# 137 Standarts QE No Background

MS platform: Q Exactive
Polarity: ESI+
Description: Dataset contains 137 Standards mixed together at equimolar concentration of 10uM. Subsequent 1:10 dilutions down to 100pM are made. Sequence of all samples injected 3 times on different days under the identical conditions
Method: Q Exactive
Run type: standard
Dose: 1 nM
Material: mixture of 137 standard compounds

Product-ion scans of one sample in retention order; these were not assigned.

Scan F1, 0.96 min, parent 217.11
83.050; 0.06
89.060; 0.08
102.938; 0.05
111.044; 0.64
149.938; 0.06
155.070; 0.75
173.081; 1.00
193.947; 0.41
199.097; 0.08
206.933; 0.06

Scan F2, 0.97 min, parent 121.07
79.949; 0.67
91.055; 0.21
93.070; 1.00
95.050; 0.03
97.960; 0.13
115.970; 0.84

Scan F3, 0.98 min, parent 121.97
80.946; 0.76
98.956; 0.21
116.966; 1.00

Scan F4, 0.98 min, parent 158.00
78.998; 0.12
97.008; 0.27
102.092; 0.05
106.992; 0.90
125.003; 1.00
158.003; 0.05

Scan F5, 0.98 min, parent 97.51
76.999; 0.42
77.002; 0.32
79.022; 0.05
79.055; 0.12
79.950; 0.38
80.014; 0.06
86.004; 1.00
86.007; 0.68
90.948; 0.28
95.009; 0.36

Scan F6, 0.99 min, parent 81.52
79.019; 1.00
79.055; 0.95

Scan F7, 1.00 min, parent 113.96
79.055; 0.04
90.948; 1.00
91.058; 0.08
108.959; 0.06

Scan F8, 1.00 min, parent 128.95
82.942; 0.02
83.050; 0.02
83.086; 0.20
87.945; 0.05
87.957; 0.01
88.969; 0.15
93.070; 0.01
97.065; 0.01
101.060; 0.01
105.955; 0.05
106.015; 0.01
111.044; 0.02
111.081; 0.14
114.971; 0.01
116.966; 0.01
123.966; 0.01
128.951; 1.00

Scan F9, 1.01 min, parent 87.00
77.999; 1.00

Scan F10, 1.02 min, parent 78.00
75.497; 0.77
77.999; 1.00

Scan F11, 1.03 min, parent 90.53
79.019; 0.85
87.005; 0.09
88.005; 1.00
88.024; 0.25

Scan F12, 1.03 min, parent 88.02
76.999; 0.33
79.022; 0.09
86.004; 1.00
86.008; 0.21
88.022; 0.17

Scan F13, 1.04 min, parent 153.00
79.055; 0.02
82.934; 0.17
83.050; 0.04
93.070; 0.04
95.050; 0.04
95.086; 0.06
97.065; 0.12
107.086; 0.08
109.101; 0.06
111.044; 0.05
112.006; 0.03
115.971; 0.12
118.955; 0.07
121.029; 0.14
125.060; 0.02
129.986; 1.00
130.017; 0.04
135.080; 0.03
135.117; 0.12
141.970; 0.14
147.957; 0.08
153.002; 0.17

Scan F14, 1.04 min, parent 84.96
84.960; 1.00
85.029; 0.13
85.052; 0.02
85.065; 0.11

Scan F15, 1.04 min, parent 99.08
77.999; 0.21
79.000; 0.06
79.019; 0.07
79.055; 0.23
80.946; 0.72
81.071; 1.00
87.005; 0.84
88.005; 0.54
90.948; 0.10
97.010; 0.16
99.081; 0.32

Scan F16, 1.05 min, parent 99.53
76.999; 0.10
78.000; 0.02
78.999; 0.02
79.018; 0.09
79.055; 0.20
80.946; 0.35
81.070; 0.90
81.946; 0.04
82.074; 0.03
83.086; 0.10
86.004; 0.31
87.005; 0.12
88.005; 1.00
95.009; 0.05
97.010; 0.36

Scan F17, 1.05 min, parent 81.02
79.019; 0.03
79.055; 0.15
81.018; 1.00

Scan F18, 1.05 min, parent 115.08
78.950; 0.05
79.055; 0.06
90.948; 0.05
91.949; 0.06
97.029; 0.06
97.065; 1.00

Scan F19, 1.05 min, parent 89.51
77.999; 0.26
87.005; 1.00

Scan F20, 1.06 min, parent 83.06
80.035; 0.65
83.061; 1.00

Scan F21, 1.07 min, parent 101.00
82.011; 0.04
82.943; 0.09
83.050; 1.00
87.002; 0.02
89.003; 0.16
98.007; 0.03
101.004; 0.04

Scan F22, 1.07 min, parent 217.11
101.060; 0.07
111.044; 0.58
130.032; 0.09
155.070; 0.79
173.081; 1.00
176.106; 0.06
193.948; 0.46
206.935; 0.07
207.935; 0.07

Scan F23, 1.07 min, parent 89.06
77.999; 0.25
86.007; 0.02
87.005; 1.00

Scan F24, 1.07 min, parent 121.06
79.055; 0.03
79.950; 0.68
91.055; 0.22
93.070; 0.97
95.049; 0.10
97.960; 0.16
98.074; 0.02
105.071; 0.03
107.981; 0.03
115.970; 1.00

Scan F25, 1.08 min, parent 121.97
80.946; 0.75
98.956; 0.20
116.966; 1.00

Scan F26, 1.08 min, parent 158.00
78.998; 0.12
97.008; 0.27
102.092; 0.02
106.992; 0.91
125.003; 1.00
158.003; 0.04

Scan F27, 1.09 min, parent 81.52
79.019; 0.69
79.055; 1.00

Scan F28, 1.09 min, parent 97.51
76.998; 0.70
77.003; 0.11
79.022; 0.10
79.055; 0.16
79.949; 0.37
86.004; 0.71
86.007; 1.00
88.953; 0.08
90.948; 0.44
95.010; 0.16

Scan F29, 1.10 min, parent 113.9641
79.055; 0.07
90.948; 1.00
91.058; 0.10
96.081; 0.04
108.959; 0.06
113.964; 0.44

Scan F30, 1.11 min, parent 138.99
79.950; 0.25
93.071; 0.02
97.960; 0.11
114.971; 0.03
115.970; 1.00
116.973; 0.03
121.029; 0.08
128.987; 0.03
138.986; 0.69

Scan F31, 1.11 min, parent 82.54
80.035; 1.00

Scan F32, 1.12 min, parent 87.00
78.000; 1.00
85.007; 0.46

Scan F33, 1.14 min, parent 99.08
77.999; 0.18
79.018; 0.02
79.055; 0.22
80.946; 0.79
81.034; 0.02
81.071; 1.00
87.005; 0.77
88.005; 0.70
90.948; 0.10
96.010; 0.02
97.010; 0.15
99.081; 0.33

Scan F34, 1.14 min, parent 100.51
76.999; 0.21
80.946; 0.05
82.074; 0.07
82.942; 0.08
83.050; 1.00
83.086; 0.44
86.004; 0.35
89.003; 0.70
95.010; 0.10
98.008; 0.32

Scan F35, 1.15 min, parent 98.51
77.999; 0.16
80.946; 0.16
81.071; 0.07
87.005; 1.00
90.948; 0.05
96.010; 0.07

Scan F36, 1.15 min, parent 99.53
76.999; 0.18
79.018; 0.11
79.055; 0.14
80.946; 0.38
81.070; 0.90
81.945; 0.03
82.074; 0.03
83.086; 0.13
86.004; 0.32
87.005; 0.10
88.005; 1.00
90.948; 0.02
95.009; 0.05
97.010; 0.31

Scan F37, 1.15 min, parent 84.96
84.960; 1.00
85.029; 0.15
85.065; 0.13

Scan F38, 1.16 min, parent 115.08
79.055; 0.14
83.905; 0.03
90.948; 0.08
91.948; 0.06
94.122; 0.04
97.029; 0.06
97.065; 1.00
97.102; 0.04

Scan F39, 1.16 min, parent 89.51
77.999; 0.26
87.005; 1.00

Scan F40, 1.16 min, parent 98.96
77.999; 0.17
79.055; 0.07
80.946; 0.34
81.070; 0.38
87.005; 1.00
88.005; 0.11
90.948; 0.09
96.010; 0.08
98.956; 0.06

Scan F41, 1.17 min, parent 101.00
82.943; 0.08
83.050; 1.00
83.086; 0.03
87.002; 0.02
89.003; 0.16
98.008; 0.04
101.004; 0.03

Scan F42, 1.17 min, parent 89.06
77.999; 0.27
87.005; 1.00

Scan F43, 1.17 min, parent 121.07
79.950; 0.71
91.055; 0.19
93.071; 0.90
95.050; 0.11
97.960; 0.18
105.070; 0.03
115.970; 1.00

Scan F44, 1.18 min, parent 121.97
80.946; 0.73
98.956; 0.21
116.967; 1.00

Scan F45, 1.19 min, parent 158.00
78.998; 0.14
97.008; 0.24
102.092; 0.04
106.992; 0.88
111.969; 0.03
125.003; 1.00
158.003; 0.04

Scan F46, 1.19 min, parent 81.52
79.019; 0.54
79.055; 1.00

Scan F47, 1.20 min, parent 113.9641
79.055; 0.07
90.948; 1.00
91.058; 0.08
96.081; 0.04
108.959; 0.06
113.964; 0.49

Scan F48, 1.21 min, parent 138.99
79.950; 0.24
93.070; 0.03
97.960; 0.12
114.971; 0.03
115.970; 1.00
116.973; 0.03
121.029; 0.09
138.986; 0.66

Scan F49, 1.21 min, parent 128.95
82.943; 0.01
83.050; 0.05
83.086; 0.18
85.065; 0.01
87.945; 0.02
88.969; 0.12
93.071; 0.02
97.065; 0.02
101.060; 0.01
105.956; 0.05
111.044; 0.01
111.081; 0.13
114.972; 0.02
128.951; 1.00

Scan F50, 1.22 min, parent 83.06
80.035; 0.51
83.061; 1.00

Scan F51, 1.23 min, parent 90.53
79.018; 0.91
87.005; 0.07
88.005; 1.00
88.024; 0.21

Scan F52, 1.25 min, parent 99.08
77.999; 0.17
79.019; 0.07
79.055; 0.21
80.946; 0.74
81.071; 1.00
87.005; 0.57
88.005; 0.57
90.949; 0.09
96.010; 0.03
97.010; 0.17
99.081; 0.33

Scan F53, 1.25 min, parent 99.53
76.999; 0.08
78.000; 0.03
79.000; 0.03
79.018; 0.18
79.055; 0.18
80.946; 0.30
81.070; 0.84
81.946; 0.03
82.074; 0.03
83.086; 0.10
86.004; 0.23
87.005; 0.05
88.005; 1.00
95.009; 0.03
97.010; 0.36

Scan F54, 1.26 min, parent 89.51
77.999; 0.28
87.005; 1.00

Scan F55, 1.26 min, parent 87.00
77.999; 0.46
85.008; 1.00

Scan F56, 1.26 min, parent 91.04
79.019; 0.40
88.005; 0.19
88.024; 0.06
89.003; 0.26
91.040; 1.00

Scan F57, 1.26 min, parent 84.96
76.921; 0.01
84.960; 1.00

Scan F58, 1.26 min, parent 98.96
77.999; 0.15
79.055; 0.11
80.946; 0.48
81.071; 0.50
87.005; 1.00
88.005; 0.11
90.948; 0.06
96.010; 0.06
97.010; 0.03
98.956; 0.16

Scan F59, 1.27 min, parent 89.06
77.999; 0.27
87.005; 1.00

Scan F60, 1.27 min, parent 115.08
78.950; 0.05
79.055; 0.06
90.948; 0.07
91.949; 0.03
97.029; 0.03
97.065; 1.00

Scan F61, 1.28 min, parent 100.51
76.999; 0.07
80.946; 0.04
82.074; 0.15
82.942; 0.06
83.050; 1.00
83.086; 0.37
86.004; 0.31
89.002; 0.58
95.009; 0.15
98.008; 0.33

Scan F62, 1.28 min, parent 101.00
82.012; 0.07
82.943; 0.04
83.050; 1.00
83.086; 0.04
89.003; 0.17
98.008; 0.03
101.004; 0.03

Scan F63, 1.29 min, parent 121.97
80.946; 0.74
98.956; 0.22
116.967; 1.00
